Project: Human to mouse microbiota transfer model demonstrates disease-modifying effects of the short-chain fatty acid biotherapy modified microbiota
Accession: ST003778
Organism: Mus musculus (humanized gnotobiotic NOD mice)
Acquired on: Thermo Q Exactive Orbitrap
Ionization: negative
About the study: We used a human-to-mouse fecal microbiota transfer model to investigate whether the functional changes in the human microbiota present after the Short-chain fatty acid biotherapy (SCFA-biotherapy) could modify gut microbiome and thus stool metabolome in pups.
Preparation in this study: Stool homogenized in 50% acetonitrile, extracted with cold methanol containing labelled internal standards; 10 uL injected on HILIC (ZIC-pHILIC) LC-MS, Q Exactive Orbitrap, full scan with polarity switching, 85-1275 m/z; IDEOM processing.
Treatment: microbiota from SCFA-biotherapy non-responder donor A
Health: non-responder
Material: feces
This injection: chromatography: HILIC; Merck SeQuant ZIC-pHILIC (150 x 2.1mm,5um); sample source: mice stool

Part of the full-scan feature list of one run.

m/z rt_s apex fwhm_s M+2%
111.5080 922 2.4e5 16 -
126.0195 922 2.1e5 12 -
160.0614 922 9.2e5 35 -
230.0303 922 8.9e5 16 -
137.0536 922 8.1e5 14 -
198.0406 922 6.8e5 28 -
200.0675 922 6.5e5 13 -
282.0892 922 4.0e5 23 -
480.1824 922 3.5e5 32 -
424.1504 922 3.3e5 14 -
384.1888 922 2.9e5 15 -
382.1355 922 2.9e5 33 -
131.0461 922 2.1e5 9 -
224.0233 923 1.5e6 18 -
323.0283 923 1.3e6 14 -
337.0938 923 4.3e5 29 -
203.0673 923 2.8e5 38 -
408.0961 923 2.5e5 20 -
122.0246 923 2.5e5 27 -
358.1257 923 2.4e5 22 -
432.1989 923 2.2e5 21 -
336.0932 924 8.7e5 28 -
259.0457 924 4.1e5 28 -
347.0027 924 3.4e5 15 -
319.0974 924 2.6e5 13 -
246.0439 925 2.0e6 22 -
243.0507 925 1.2e6 22 -
202.0354 925 2.8e5 18 -
351.0844 925 2.7e5 16 -
973.1859 925 2.4e5 22 -
486.5919 925 2.1e5 27 -
243.0622 926 4.4e5 20 -
199.0249 926 4.1e5 42 -
369.1296 926 2.4e5 19 -
123.9992 926 2.2e5 7 -
304.0703 927 9.1e5 15 -
405.0708 927 7.5e5 19 -
217.0294 927 2.9e5 16 -
494.2846 927 2.3e5 68 -
486.0908 928 4.0e5 20 -
507.1496 928 3.5e5 16 -
236.0305 928 3.2e5 14 -
225.0992 928 2.2e5 15 -
242.1144 928 2.1e5 13 -
244.0458 929 1.2e6 18 -
146.0821 929 9.8e5 12 -
166.0145 929 7.1e5 18 -
301.0791 929 4.6e5 69 -
394.1118 929 3.6e5 12 -
399.0458 929 3.3e5 13 -
206.9967 929 3.2e5 19 -
163.9997 929 2.8e5 16 -
413.1304 929 2.8e5 15 -
179.9738 929 2.1e5 15 -
182.0457 930 7.5e5 20 -
402.1033 930 6.8e5 20 -
493.2815 930 5.8e5 82 -
330.1433 930 4.9e5 16 -
252.0043 930 3.8e5 14 -
335.1035 930 2.6e5 15 -
802.5100 930 2.6e5 16 -
445.1927 930 2.2e5 34 -
434.2138 930 2.0e5 23 -
274.1045 931 9.9e5 27 -
258.0383 931 6.9e5 16 -
466.1229 931 4.7e5 15 -
203.1036 931 3.9e5 17 -
223.9635 931 3.2e5 17 -
123.9923 931 2.7e5 11 -
259.0821 932 8.7e5 27 -
576.3429 932 4.7e5 19 -
366.0495 932 4.5e5 22 -
356.0988 932 4.1e5 15 -
187.0247 932 2.2e5 31 -
357.1045 933 3.2e5 34 -
95.9856 933 1.0e6 16 -
557.1887 933 5.8e5 13 -
419.1305 934 1.9e6 24 -
275.1247 934 5.6e5 20 -
264.0514 934 3.5e5 19 -
281.1254 936 8.1e5 14 -
272.0771 936 4.1e5 29 -
450.1993 936 3.6e5 16 -
335.1459 937 2.4e6 21 -
182.0128 937 2.0e6 15 -
270.1208 937 3.4e5 20 -
338.0878 937 2.9e5 16 -
449.1192 937 2.2e5 16 -
257.1254 938 2.0e6 16 -
90.9712 938 1.6e6 53 -
273.1453 938 6.6e5 25 -
308.0987 938 5.1e5 23 -
148.0614 938 2.2e5 15 -
212.0282 939 6.3e5 16 -
329.1470 939 2.5e5 14 -
260.1251 939 2.0e5 20 -
195.0410 940 1.6e6 16 -
495.1690 940 4.0e5 27 -
336.1493 940 3.9e5 19 -
178.0720 940 3.1e5 23 -
